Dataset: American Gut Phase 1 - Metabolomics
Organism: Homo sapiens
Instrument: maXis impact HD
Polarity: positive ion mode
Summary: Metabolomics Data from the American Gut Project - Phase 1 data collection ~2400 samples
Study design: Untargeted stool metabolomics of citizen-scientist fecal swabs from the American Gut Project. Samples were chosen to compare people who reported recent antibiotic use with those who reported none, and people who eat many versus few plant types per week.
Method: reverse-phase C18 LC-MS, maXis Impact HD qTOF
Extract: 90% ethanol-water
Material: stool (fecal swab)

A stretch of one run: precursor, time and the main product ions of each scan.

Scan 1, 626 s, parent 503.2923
503.2880	100
199.0928	7
501.3290	7
133.0912	6
389.0987	5
459.3338	5
334.9632	5
358.1986	4
158.9653	4
122.9737	4
353.2304	4
500.4516	4
457.2755	3

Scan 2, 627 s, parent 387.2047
387.2021	100
385.2564	35
341.1929	24
275.9574	10
295.1953	7
284.1636	6
372.2403	5

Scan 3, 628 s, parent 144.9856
121.9657	100
144.9834	25
131.9606	23

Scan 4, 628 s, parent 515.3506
515.3560	100
469.3190	11
512.5084	9
107.0706	5
404.9710	5
430.9638	5
387.2383	5
513.4898	5
148.9841	4
501.5265	3
390.8196	3
470.3054	3

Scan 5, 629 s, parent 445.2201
399.2400	100
443.3391	88
443.2978	87
183.0700	35
200.1714	35
443.2211	27
267.9195	20
358.1928	19
442.2534	19
341.1945	16
292.0903	15

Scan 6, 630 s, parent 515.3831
365.8104	100
259.2036	88
513.5061	71
84.0444	69
205.1145	67
469.3073	67
513.3347	52
457.3615	50
355.2109	48
513.4105	48
281.0078	45
471.3326	45
512.3794	40
283.2543	38
454.2796	38

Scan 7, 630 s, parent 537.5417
282.2789	100
537.5357	42
299.3077	21
283.2803	19
281.2953	15
300.3075	8
254.2481	5
284.2923	5
